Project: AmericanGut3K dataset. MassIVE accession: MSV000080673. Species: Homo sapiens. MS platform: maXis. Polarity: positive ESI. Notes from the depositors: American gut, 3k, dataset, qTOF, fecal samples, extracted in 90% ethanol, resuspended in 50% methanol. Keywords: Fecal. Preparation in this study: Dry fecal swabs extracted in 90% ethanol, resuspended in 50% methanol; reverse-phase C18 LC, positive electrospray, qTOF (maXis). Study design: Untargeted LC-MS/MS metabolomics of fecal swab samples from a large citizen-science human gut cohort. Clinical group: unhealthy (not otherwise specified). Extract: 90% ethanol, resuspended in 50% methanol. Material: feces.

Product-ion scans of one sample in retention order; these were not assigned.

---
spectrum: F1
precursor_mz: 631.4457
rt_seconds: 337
mz_array: [89.0577,133.0840,177.1096,199.1673,200.1705,613.4142,614.4212,631.4467]
intensity_array: [45,60,23,1000,120,102,31,146]

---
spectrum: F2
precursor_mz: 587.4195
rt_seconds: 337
mz_array: [89.0574,133.0830,199.1673,200.1711,569.3892,570.3940,587.4190]
intensity_array: [51,56,1000,138,158,55,137]

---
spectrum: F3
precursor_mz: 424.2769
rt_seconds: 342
mz_array: [83.0821,199.1715,252.2668,253.2671,270.2778,271.2740,361.2125,406.2668,419.1788,424.2810]
intensity_array: [38,56,305,47,102,33,44,73,72,1000]

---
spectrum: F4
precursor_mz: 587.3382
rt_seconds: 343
mz_array: [122.0593,158.0784,176.0912,199.1690,313.2736,514.2913,532.3027,533.3071,550.3127,587.3321]
intensity_array: [291,435,425,326,1000,266,919,418,186,305]

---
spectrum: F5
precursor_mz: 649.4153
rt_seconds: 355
mz_array: [80.0516,213.1861,487.3484,615.3657,645.4099,646.3762,646.4267,647.3934,647.4431,649.4098]
intensity_array: [43,72,42,44,58,53,202,63,122,1000]

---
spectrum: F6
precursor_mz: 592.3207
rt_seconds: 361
mz_array: [180.0995,273.1600,299.1364,301.1531,302.1552,303.1669,304.1721,305.1834,466.2337,592.3229]
intensity_array: [250,55,114,1000,148,295,84,67,103,91]

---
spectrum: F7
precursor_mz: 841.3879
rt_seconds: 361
mz_array: [279.2071,721.3355,779.3826,780.3851,781.3741,782.3669,837.4210,838.5175,839.4144,841.3903]
intensity_array: [109,118,94,70,275,89,66,76,444,1000]

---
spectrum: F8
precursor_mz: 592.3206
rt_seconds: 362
mz_array: [180.0992,273.1577,299.1375,301.1530,302.1565,303.1696,304.1741,305.1849,466.2297,592.3218]
intensity_array: [298,86,139,1000,237,226,55,44,64,48]

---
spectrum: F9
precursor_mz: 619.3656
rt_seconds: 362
mz_array: [89.0560,245.9364,247.9281,393.9667,475.9980,477.9909,540.0042,558.0067,617.3907,619.3712]
intensity_array: [159,140,155,211,167,210,349,151,204,1000]

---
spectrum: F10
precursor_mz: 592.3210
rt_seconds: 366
mz_array: [180.0997,181.1039,273.1563,299.1354,301.1531,302.1554,303.1682,304.1708,466.2309,592.3203]
intensity_array: [347,34,57,40,1000,174,233,49,64,53]

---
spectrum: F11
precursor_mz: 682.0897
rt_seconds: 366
mz_array: [89.0569,133.0830,177.1101,232.1259,247.2044,678.7868,679.4257,680.1001,680.4323,682.0891]
intensity_array: [1000,747,657,299,369,408,780,974,902,450]

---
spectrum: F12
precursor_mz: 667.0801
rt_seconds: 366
mz_array: [89.0580,117.0907,133.0842,177.1126,221.1378,247.2033,291.2327,407.2027,665.4207,667.0720]
intensity_array: [866,320,1000,622,462,440,282,264,731,683]

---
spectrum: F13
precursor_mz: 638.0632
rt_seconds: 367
mz_array: [89.0573,133.0832,177.1095,227.1958,247.2007,291.2310,630.7248,636.0732,636.4062,638.0569]
intensity_array: [1000,865,776,313,324,368,363,555,599,851]

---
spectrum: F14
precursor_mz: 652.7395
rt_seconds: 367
mz_array: [87.0406,89.0563,121.0615,133.0831,144.0735,177.1103,221.1282,650.7410,651.0864,652.7330]
intensity_array: [292,641,331,1000,235,407,203,473,346,719]

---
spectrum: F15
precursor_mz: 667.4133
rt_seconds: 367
mz_array: [89.0572,131.0675,133.0837,177.1093,247.2033,291.2289,407.2011,665.4196,665.7567,667.4103]
intensity_array: [903,348,1000,667,461,357,369,896,787,804]

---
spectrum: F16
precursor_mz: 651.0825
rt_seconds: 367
mz_array: [87.0420,89.0568,117.0877,133.0834,166.0875,177.1099,227.1984,291.2296,648.9088,651.0817]
intensity_array: [297,803,314,1000,335,614,378,340,315,922]

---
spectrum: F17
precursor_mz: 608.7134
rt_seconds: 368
mz_array: [87.0417,89.0573,121.0612,133.0828,166.0874,177.1083,221.1353,291.2288,607.0521,608.7063]
intensity_array: [227,633,237,1000,229,463,266,283,243,625]

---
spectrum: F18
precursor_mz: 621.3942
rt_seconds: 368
mz_array: [89.0574,102.0655,121.0614,133.0836,166.0883,177.1107,221.1357,247.2036,291.2264,621.3923]
intensity_array: [1000,226,228,816,255,398,347,271,243,325]

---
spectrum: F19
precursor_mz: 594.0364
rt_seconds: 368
mz_array: [89.0573,133.0834,177.1100,180.1001,301.1529,302.1553,303.1681,466.2303,591.3172,594.0344]
intensity_array: [203,235,164,218,1000,248,363,110,178,142]

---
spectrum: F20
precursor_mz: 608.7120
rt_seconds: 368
mz_array: [85.0987,89.0573,133.0836,177.1094,221.1359,227.1974,291.2290,606.7155,607.0538,608.7079]
intensity_array: [358,901,1000,805,381,399,348,597,333,909]

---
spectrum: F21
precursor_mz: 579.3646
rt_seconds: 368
mz_array: [85.0984,89.0569,121.0628,133.0836,166.0889,177.1099,227.2003,247.2064,254.1408,291.2307]
intensity_array: [422,765,288,1000,265,654,375,236,209,290]

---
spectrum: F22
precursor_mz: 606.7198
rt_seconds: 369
mz_array: [85.0978,89.0573,121.0620,133.0833,177.1103,221.1351,227.1966,247.2068,291.2276,606.7236]
intensity_array: [281,839,292,1000,732,239,394,292,292,359]

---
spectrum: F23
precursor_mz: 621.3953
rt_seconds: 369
mz_array: [85.0982,89.0575,121.0618,133.0833,177.1094,227.1986,247.2039,540.0045,616.0493,621.3961]
intensity_array: [237,825,281,1000,546,332,390,350,343,257]

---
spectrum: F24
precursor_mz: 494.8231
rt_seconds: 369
mz_array: [89.0577,133.0833,177.1106,183.1709,210.1143,227.1984,228.2017,486.3076,486.8085,494.8186]
intensity_array: [118,91,60,45,25,1000,161,47,35,40]

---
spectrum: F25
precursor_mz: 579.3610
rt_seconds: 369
mz_array: [85.0986,89.0574,121.0617,133.0839,177.1106,221.1362,227.2011,291.2305,577.3717,579.3558]
intensity_array: [280,595,248,1000,556,218,276,223,232,421]

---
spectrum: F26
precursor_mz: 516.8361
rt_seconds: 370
mz_array: [87.0420,89.0570,133.0841,155.0964,177.1101,221.1378,227.1981,228.2036,508.3209,516.8354]
intensity_array: [83,216,277,62,150,63,1000,143,65,118]

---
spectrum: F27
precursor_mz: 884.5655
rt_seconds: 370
mz_array: [227.1988,228.2028,229.2054,683.3807,880.6134,881.5325,881.6224,882.0336,882.5349,884.5659]
intensity_array: [82,55,22,21,50,52,25,28,22,1000]

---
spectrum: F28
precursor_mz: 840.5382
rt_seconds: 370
mz_array: [89.0570,227.1988,228.2011,639.3568,836.5880,837.5073,837.5880,838.0056,838.5058,840.5389]
intensity_array: [17,54,39,18,32,52,18,53,31,1000]

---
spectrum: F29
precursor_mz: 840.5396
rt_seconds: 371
mz_array: [133.0833,227.1991,228.2030,639.3571,836.5892,837.5057,837.5875,838.0051,838.5138,840.5401]
intensity_array: [16,66,43,22,50,30,23,26,16,1000]

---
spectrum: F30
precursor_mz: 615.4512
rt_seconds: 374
mz_array: [89.0575,133.0837,177.1103,227.1991,228.2023,597.4218,598.4254,615.4517]
intensity_array: [41,51,26,1000,147,183,62,206]

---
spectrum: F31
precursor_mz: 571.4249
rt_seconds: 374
mz_array: [89.0576,133.0839,177.1099,227.1991,228.2027,553.3949,554.3973,571.4242]
intensity_array: [40,38,21,1000,167,167,52,100]

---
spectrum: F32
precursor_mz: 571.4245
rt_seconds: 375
mz_array: [89.0574,133.0836,177.1100,227.1989,228.2022,553.3942,554.3980,571.4238]
intensity_array: [36,43,26,1000,155,205,66,131]

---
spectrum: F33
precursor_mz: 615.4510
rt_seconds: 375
mz_array: [89.0575,133.0839,177.1107,227.1990,228.2024,597.4209,598.4246,615.4504]
intensity_array: [44,47,21,1000,148,126,44,138]

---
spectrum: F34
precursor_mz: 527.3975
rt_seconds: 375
mz_array: [89.0571,133.0840,227.1990,228.2019,509.3684,510.3720,527.3973]
intensity_array: [28,39,1000,140,154,41,48]

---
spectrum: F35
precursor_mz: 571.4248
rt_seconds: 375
mz_array: [89.0574,133.0839,177.1097,227.1990,228.2022,553.3948,554.3983,571.4242]
intensity_array: [34,47,25,1000,152,223,68,136]

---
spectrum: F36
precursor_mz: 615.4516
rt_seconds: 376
mz_array: [89.0578,133.0840,177.1098,227.1992,228.2023,597.4213,598.4246,615.4515]
intensity_array: [43,52,20,1000,154,142,47,152]

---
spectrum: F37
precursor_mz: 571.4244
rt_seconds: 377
mz_array: [89.0575,133.0835,227.1991,228.2026,553.3948,554.3988,571.4251]
intensity_array: [35,41,1000,148,160,53,103]

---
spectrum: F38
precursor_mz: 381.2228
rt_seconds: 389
mz_array: [80.9474,105.0686,109.0976,179.1498,211.8427,255.7798,321.2036,345.2276,379.2444,381.2226]
intensity_array: [87,51,73,56,60,58,53,92,104,1000]

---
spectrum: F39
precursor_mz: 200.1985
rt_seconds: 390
mz_array: [81.0627,98.0925,137.0710,139.0314,158.9524,181.1607,182.1879,200.1981]
intensity_array: [103,62,62,57,49,62,118,1000]

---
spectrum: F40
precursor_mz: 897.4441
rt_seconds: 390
mz_array: [597.3340,717.3705,775.4355,837.4258,893.5895,894.4928,894.5524,895.4659,895.5770,897.4510]
intensity_array: [106,189,117,242,208,113,154,555,106,1000]

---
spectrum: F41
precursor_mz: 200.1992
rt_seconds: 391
mz_array: [84.0806,97.0636,117.0626,117.9549,133.9573,139.1057,145.0732,155.9757,200.1993]
intensity_array: [59,68,89,56,62,80,65,93,1000]

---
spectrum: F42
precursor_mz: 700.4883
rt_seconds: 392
mz_array: [99.0766,133.0837,143.1029,171.1356,227.2020,241.2173,697.3951,697.9343,698.3911,700.4826]
intensity_array: [182,156,727,730,259,271,483,176,302,1000]

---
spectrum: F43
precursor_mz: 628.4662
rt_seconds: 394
mz_array: [89.0586,133.0844,177.1137,221.1310,241.2123,242.2147,309.2778,611.4456,626.4613,628.4675]
intensity_array: [189,213,117,134,1000,262,249,223,161,549]

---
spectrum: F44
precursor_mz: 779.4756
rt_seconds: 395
mz_array: [89.0565,227.2010,228.2016,321.2414,485.3650,775.5259,776.4804,777.4197,777.5012,779.4780]
intensity_array: [34,65,64,54,33,114,80,43,85,1000]

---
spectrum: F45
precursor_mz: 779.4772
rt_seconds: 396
mz_array: [89.0562,227.1993,228.2047,321.2376,485.3643,733.4765,775.5274,776.5171,777.4923,779.4747]
intensity_array: [41,223,80,106,146,36,107,87,116,1000]

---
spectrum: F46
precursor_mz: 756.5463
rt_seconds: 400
mz_array: [177.1127,199.1386,227.1981,307.2601,309.2751,325.2746,574.3568,753.4040,754.4122,756.5485]
intensity_array: [106,101,178,398,125,322,100,725,428,1000]

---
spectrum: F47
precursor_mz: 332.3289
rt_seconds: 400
mz_array: [91.0538,106.0845,119.0836,120.0883,127.1544,240.2650,241.2686,306.0128,330.3438,332.3297]
intensity_array: [62,32,492,67,32,166,40,33,58,1000]

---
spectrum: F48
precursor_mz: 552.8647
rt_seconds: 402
mz_array: [89.0571,133.0841,166.0871,227.1986,228.2023,255.2310,256.2321,544.3565,551.2674,552.8653]
intensity_array: [76,95,43,1000,102,521,65,41,49,43]

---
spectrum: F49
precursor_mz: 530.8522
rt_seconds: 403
mz_array: [89.0577,133.0842,177.1076,255.2309,256.2351,522.3368,522.8442,529.2997,529.3357,530.8525]
intensity_array: [121,75,38,1000,265,47,59,196,141,127]

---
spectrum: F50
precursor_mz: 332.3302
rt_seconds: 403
mz_array: [91.0524,92.0525,119.0835,204.1883,212.2381,240.2160,240.2674,241.2689,330.3357,332.3301]
intensity_array: [150,22,187,19,45,31,233,19,85,1000]

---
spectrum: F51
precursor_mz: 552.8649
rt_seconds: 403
mz_array: [89.0571,133.0834,227.1988,228.2029,255.2304,256.2315,509.3744,544.3552,551.3503,552.8594]
intensity_array: [39,100,1000,96,347,43,27,48,26,35]

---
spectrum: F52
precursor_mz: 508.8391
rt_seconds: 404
mz_array: [89.0569,133.0839,211.2027,227.1984,228.2018,255.2296,256.2324,500.3236,507.2953,508.8380]
intensity_array: [91,126,49,381,73,1000,141,46,56,72]

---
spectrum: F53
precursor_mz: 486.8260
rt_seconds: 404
mz_array: [89.0576,133.0834,177.1112,211.2017,255.2302,256.2340,478.3069,485.2750,485.3078,486.8226]
intensity_array: [83,131,58,61,1000,210,48,54,71,46]

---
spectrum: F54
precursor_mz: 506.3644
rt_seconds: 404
mz_array: [89.0573,117.0878,133.0838,210.1142,227.1979,228.1999,255.2306,256.2348,257.2336,500.3326]
intensity_array: [75,38,107,51,229,36,1000,221,39,59]

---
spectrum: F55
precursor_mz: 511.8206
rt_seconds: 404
mz_array: [89.0568,133.0844,177.1116,211.2005,227.1991,228.2024,255.2298,256.2320,509.3434,511.8196]
intensity_array: [91,129,51,81,808,147,1000,212,47,514]

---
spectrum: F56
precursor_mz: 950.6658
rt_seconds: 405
mz_array: [89.0574,133.0839,177.1100,255.2302,256.2342,299.2558,950.6649]
intensity_array: [37,89,64,1000,194,23,516]

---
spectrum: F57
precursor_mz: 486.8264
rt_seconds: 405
mz_array: [89.0571,95.0830,133.0836,177.1134,210.1192,211.2055,232.1296,255.2297,256.2327,485.2703]
intensity_array: [117,28,93,30,38,57,26,1000,178,72]

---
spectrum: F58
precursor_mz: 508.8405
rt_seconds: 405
mz_array: [87.0434,89.0572,133.0839,177.1098,211.2063,227.1991,228.2028,255.2301,256.2335,508.8386]
intensity_array: [40,121,62,60,37,720,122,1000,222,46]

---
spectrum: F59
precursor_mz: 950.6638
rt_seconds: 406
mz_array: [87.0439,89.0572,133.0831,177.1097,255.2305,256.2341,257.2373,299.2534,950.6642]
intensity_array: [21,39,67,36,1000,137,21,20,429]

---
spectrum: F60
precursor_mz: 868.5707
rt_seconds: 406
mz_array: [255.2314,256.2343,257.2369,639.3569,864.6157,865.6205,868.5696]
intensity_array: [76,35,35,17,35,20,1000]

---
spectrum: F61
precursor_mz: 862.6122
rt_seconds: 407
mz_array: [89.0576,133.0838,177.1105,255.2301,256.2342,845.5880,862.6114]
intensity_array: [59,86,36,1000,170,34,557]

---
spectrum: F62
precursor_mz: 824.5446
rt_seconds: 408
mz_array: [255.2298,256.2334,257.2360,595.3292,820.5894,821.5908,824.5436]
intensity_array: [51,44,15,22,39,18,1000]

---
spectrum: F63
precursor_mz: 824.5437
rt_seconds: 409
mz_array: [255.2313,256.2344,257.2366,595.3288,820.5889,821.5925,824.5440]
intensity_array: [43,45,16,16,41,19,1000]

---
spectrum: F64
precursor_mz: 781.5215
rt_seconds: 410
mz_array: [779.5146,781.5206]
intensity_array: [1000,106]

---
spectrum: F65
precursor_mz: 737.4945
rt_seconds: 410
mz_array: [735.4882,737.4949]
intensity_array: [1000,104]

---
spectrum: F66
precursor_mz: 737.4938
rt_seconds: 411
mz_array: [735.4877,737.4946]
intensity_array: [1000,104]

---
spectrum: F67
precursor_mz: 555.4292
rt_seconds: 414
mz_array: [89.0577,133.0838,255.2303,256.2335,537.3994,538.4025,555.4287]
intensity_array: [26,33,1000,177,171,54,76]

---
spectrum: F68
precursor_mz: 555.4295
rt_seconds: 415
mz_array: [89.0574,133.0834,255.2301,256.2336,537.3987,538.4038,555.4288]
intensity_array: [27,29,1000,167,139,47,53]

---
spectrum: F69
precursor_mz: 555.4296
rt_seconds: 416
mz_array: [89.0577,133.0840,255.2304,256.2339,537.3996,538.4017,555.4301]
intensity_array: [25,29,1000,170,160,50,72]

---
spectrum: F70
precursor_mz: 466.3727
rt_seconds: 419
mz_array: [255.2296,256.2337,257.2365,449.3434,450.3491,466.3729]
intensity_array: [1000,196,21,109,46,46]

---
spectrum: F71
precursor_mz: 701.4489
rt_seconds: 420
mz_array: [199.1307,200.1346,215.1255,227.1996,447.2214,547.3069,563.3033,564.3117,698.5049,701.4446]
intensity_array: [272,43,125,73,37,113,114,34,34,1000]

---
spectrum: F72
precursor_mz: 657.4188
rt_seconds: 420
mz_array: [133.0841,199.1312,200.1333,215.1260,227.1993,255.2297,417.2059,503.2816,519.2777,657.4188]
intensity_array: [66,148,27,83,49,25,36,64,115,1000]

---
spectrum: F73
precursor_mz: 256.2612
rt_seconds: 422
mz_array: [79.0573,150.0998,165.0894,170.2173,186.7945,206.8984,213.2391,214.2579,239.1437,256.2625]
intensity_array: [17,15,13,15,15,12,13,16,18,1000]

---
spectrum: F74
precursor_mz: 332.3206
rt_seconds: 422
mz_array: [91.0508,109.1026,119.0830,120.0869,212.2353,240.2653,241.0459,241.2729,314.2704,330.3418]
intensity_array: [451,100,1000,165,293,597,110,128,105,110]

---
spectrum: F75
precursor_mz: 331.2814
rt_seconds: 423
mz_array: [91.0528,117.0685,119.0866,120.0862,212.2366,239.2236,240.2690,255.2918,313.2754,329.1921]
intensity_array: [945,168,255,200,345,182,1000,168,736,241]

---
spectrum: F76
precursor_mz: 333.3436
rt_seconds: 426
mz_array: [91.0504,119.0841,120.0857,132.9422,212.2359,240.2205,240.2665,241.2738,313.2778,331.3485]
intensity_array: [397,1000,206,74,81,79,363,147,161,106]

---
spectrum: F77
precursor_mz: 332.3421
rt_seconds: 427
mz_array: [91.0539,115.0518,119.0832,120.0864,212.2378,239.2338,240.2660,241.2733,259.8682,313.2696]
intensity_array: [149,113,1000,180,138,84,448,120,63,130]

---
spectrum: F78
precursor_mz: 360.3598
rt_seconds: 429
mz_array: [117.0698,119.0832,120.0840,145.0505,240.2678,296.2535,340.2542,342.2571,358.3582,360.3645]
intensity_array: [69,605,74,92,189,69,74,109,149,1000]

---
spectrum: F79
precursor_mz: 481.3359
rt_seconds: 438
mz_array: [89.0569,124.0785,133.0841,177.1093,199.1288,265.1618,283.2617,284.2662,479.2945,479.3371]
intensity_array: [325,89,561,310,106,119,1000,186,117,511]

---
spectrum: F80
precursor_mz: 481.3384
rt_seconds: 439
mz_array: [87.0403,89.0583,102.0657,133.0836,177.1086,221.1376,239.2354,283.2621,284.2651,479.3345]
intensity_array: [42,164,47,217,159,47,62,1000,200,179]

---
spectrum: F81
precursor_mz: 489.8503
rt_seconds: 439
mz_array: [89.0583,95.0831,109.1012,133.0847,171.1353,172.1416,283.2608,284.2642,329.2280,488.3014]
intensity_array: [113,65,55,54,182,49,1000,277,75,124]

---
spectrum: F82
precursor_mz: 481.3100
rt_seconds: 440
mz_array: [87.0415,89.0575,133.0826,175.0968,177.1080,283.2613,284.2644,285.2707,479.3348,481.3061]
intensity_array: [35,158,182,26,98,830,184,35,46,1000]

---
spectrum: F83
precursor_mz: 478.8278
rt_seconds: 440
mz_array: [83.0848,87.0407,89.0575,95.0833,133.0835,177.1079,239.2361,283.2616,284.2653,285.2677]
intensity_array: [26,26,169,41,158,101,49,1000,180,35]

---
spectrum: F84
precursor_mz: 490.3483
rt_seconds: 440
mz_array: [89.0574,133.0819,153.0803,166.0911,177.1106,221.1412,283.2607,284.2652,488.2964,488.7993]
intensity_array: [67,87,39,42,76,41,1000,186,116,86]

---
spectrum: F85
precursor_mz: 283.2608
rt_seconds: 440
mz_array: [99.1092,101.0564,109.0969,110.0996,167.1394,208.1303,217.9466,227.1835,241.1092,283.2610]
intensity_array: [133,81,98,92,89,87,98,133,106,1000]

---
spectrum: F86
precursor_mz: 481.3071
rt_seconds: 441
mz_array: [87.0435,89.0576,133.0838,155.0969,177.1101,221.1359,239.2348,283.2608,284.2652,481.3055]
intensity_array: [21,114,104,28,66,27,35,603,118,1000]

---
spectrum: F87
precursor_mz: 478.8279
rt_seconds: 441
mz_array: [87.0414,89.0572,95.0812,133.0838,177.1092,221.1369,239.2363,283.2611,284.2645,478.8243]
intensity_array: [24,122,58,130,83,38,60,1000,150,20]

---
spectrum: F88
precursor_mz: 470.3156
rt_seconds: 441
mz_array: [89.0578,95.0826,123.1243,144.0748,166.0931,221.1403,239.2290,283.2625,284.2649,309.1849]
intensity_array: [135,48,22,64,43,38,51,1000,247,32]

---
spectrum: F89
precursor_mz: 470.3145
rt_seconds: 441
mz_array: [89.0584,99.1121,123.1144,133.0827,134.0885,177.1105,221.1384,239.2333,283.2614,284.2659]
intensity_array: [62,26,31,54,23,55,29,43,1000,217]

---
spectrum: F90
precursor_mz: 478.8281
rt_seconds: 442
mz_array: [83.0837,85.1003,89.0566,95.0828,133.0838,177.1099,188.1000,239.2340,283.2607,284.2657]
intensity_array: [27,37,139,33,96,47,31,26,1000,227]

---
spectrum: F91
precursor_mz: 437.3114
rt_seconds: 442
mz_array: [87.0405,89.0571,98.9813,133.0827,175.0966,177.1120,221.1357,283.2612,284.2633,435.3069]
intensity_array: [49,124,88,311,49,193,69,1000,273,79]

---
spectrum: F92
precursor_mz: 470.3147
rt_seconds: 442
mz_array: [89.0571,95.0835,133.0842,177.1079,188.0995,239.2360,240.2395,283.2620,284.2628,470.3175]
intensity_array: [85,61,78,87,59,93,32,1000,99,49]

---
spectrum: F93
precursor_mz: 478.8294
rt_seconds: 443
mz_array: [89.0593,95.0840,133.0807,177.1083,221.1375,239.2355,255.2283,256.2330,283.2601,284.2658]
intensity_array: [143,46,158,92,50,81,162,47,1000,218]

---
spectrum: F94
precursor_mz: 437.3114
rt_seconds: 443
mz_array: [89.0572,95.0810,133.0827,177.1077,239.2321,241.9040,283.2262,283.2615,284.2675,434.7831]
intensity_array: [432,52,261,126,93,45,50,1000,268,72]

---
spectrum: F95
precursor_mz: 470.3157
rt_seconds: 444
mz_array: [89.0577,96.0869,123.1111,166.0899,188.0710,205.0943,283.2603,284.2665,423.3586,470.3156]
intensity_array: [112,63,59,110,59,74,1000,331,77,112]

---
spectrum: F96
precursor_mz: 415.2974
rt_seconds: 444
mz_array: [83.0886,85.0980,89.0574,119.0827,133.0831,177.1101,271.2101,283.2612,284.2655,412.7605]
intensity_array: [81,83,399,92,281,141,103,1000,118,121]

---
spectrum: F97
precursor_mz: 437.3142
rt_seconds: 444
mz_array: [89.0569,98.9818,123.1128,131.0650,133.0840,177.1082,221.1417,239.2305,283.2628,284.2653]
intensity_array: [219,133,37,35,215,174,33,73,1000,209]

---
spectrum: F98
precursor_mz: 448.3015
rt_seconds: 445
mz_array: [89.0572,98.9809,107.0870,144.0840,163.9744,165.0969,239.2332,255.2310,283.2604,284.2679]
intensity_array: [490,187,170,183,133,123,210,143,1000,127]

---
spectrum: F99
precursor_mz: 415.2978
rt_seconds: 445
mz_array: [89.0559,93.0829,111.1156,133.0831,155.1752,221.1342,239.2359,283.2610,284.3267,412.7539]
intensity_array: [253,90,108,351,70,90,122,1000,72,93]

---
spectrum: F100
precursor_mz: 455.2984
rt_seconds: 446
mz_array: [149.1049,171.1329,175.9979,176.0680,220.2266,283.2575,289.0547,366.6760,396.7238,455.2998]
intensity_array: [115,182,102,115,96,159,105,102,102,1000]

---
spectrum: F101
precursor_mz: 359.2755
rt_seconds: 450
mz_array: [85.0991,91.0509,93.0667,110.1028,119.0829,167.1413,215.1778,239.2352,268.2972,305.1583]
intensity_array: [247,358,226,179,1000,211,195,200,305,179]

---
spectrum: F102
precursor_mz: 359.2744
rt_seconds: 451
mz_array: [91.0508,103.0347,119.0822,174.1322,239.2322,240.2665,247.2442,268.2983,269.3008,357.2046]
intensity_array: [335,157,1000,152,246,325,152,686,257,157]

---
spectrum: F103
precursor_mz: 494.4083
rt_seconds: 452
mz_array: [283.2616,284.2666,285.2734,477.3760,494.4061]
intensity_array: [1000,124,37,36,23]

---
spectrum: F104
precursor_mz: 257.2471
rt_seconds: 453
mz_array: [81.0699,85.0942,101.0567,103.0742,121.0990,149.1388,151.1499,173.1479,177.1443,257.2437]
intensity_array: [76,195,113,180,99,122,87,180,67,1000]

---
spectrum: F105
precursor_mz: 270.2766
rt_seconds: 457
mz_array: [85.0996,86.1051,132.0179,186.1838,187.1674,270.2778]
intensity_array: [38,29,23,14,13,1000]

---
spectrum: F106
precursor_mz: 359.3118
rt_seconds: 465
mz_array: [91.0515,95.0820,97.0973,119.0820,151.1513,185.1634,240.2705,268.3007,285.2743,341.2911]
intensity_array: [230,131,179,1000,131,135,168,387,175,398]

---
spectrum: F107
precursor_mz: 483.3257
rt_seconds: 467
mz_array: [89.0502,109.0976,178.0874,227.2065,313.2641,396.3342,441.2427,464.4001,477.3448,481.3506]
intensity_array: [31,30,36,34,35,32,36,35,35,1000]

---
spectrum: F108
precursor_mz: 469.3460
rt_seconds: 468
mz_array: [114.0666,187.0327,289.1600,289.2881,466.3206,467.3271,467.3856,467.5334,467.8170,469.3488]
intensity_array: [109,219,90,93,145,93,156,145,101,1000]

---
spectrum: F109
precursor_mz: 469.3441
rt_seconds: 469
mz_array: [167.0853,187.0333,189.1305,222.1148,254.0050,280.1026,385.2595,425.7302,466.5438,469.3471]
intensity_array: [91,212,121,94,111,104,91,91,256,1000]

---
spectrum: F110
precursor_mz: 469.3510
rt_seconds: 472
mz_array: [107.0744,113.0554,121.0707,146.0911,226.1489,309.2896,311.3115,404.2852,454.3674,469.3475]
intensity_array: [66,68,60,64,86,73,66,62,68,1000]

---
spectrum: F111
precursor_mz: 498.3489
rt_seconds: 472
mz_array: [87.0419,89.0584,133.0848,177.1102,221.1411,311.2922,312.2972,495.3273,495.8275,498.3483]
intensity_array: [71,188,202,90,52,1000,262,114,69,96]

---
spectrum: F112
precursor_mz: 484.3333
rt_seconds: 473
mz_array: [89.0575,171.1358,227.1957,232.1042,267.2664,311.2564,311.2936,312.2969,351.2019,481.3393]
intensity_array: [155,60,89,54,147,56,1000,458,67,105]

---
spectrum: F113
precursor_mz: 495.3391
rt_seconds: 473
mz_array: [89.0572,133.0837,155.0971,175.0943,177.1095,221.1366,267.2651,311.2938,312.2963,313.3024]
intensity_array: [220,221,33,39,166,69,38,1000,231,28]

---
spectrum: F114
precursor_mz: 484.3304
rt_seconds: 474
mz_array: [89.0578,109.0996,133.0848,166.0856,188.0994,227.1989,232.1284,267.2670,311.2945,312.2965]
intensity_array: [118,38,121,30,32,33,94,44,1000,225]

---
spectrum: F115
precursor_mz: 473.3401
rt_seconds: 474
mz_array: [89.0577,133.0834,171.1344,177.1102,199.1634,227.1981,267.2706,311.2928,312.2983,471.3467]
intensity_array: [158,304,115,128,53,131,57,1000,263,41]

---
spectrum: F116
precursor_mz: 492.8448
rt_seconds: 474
mz_array: [87.0420,89.0574,133.0822,171.1333,177.1106,221.1364,227.1982,311.2934,312.2945,484.8291]
intensity_array: [61,120,139,32,74,43,28,1000,164,26]

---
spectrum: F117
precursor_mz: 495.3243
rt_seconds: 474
mz_array: [89.0571,133.0833,177.1107,199.1206,221.1369,267.2699,311.2930,312.2980,313.3004,495.3220]
intensity_array: [133,155,94,27,25,28,704,181,26,1000]

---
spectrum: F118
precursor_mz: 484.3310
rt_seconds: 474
mz_array: [81.0690,89.0570,95.0830,133.0820,166.0912,188.1000,210.1170,267.2650,311.2938,312.2948]
intensity_array: [46,109,72,106,59,39,37,72,1000,262]
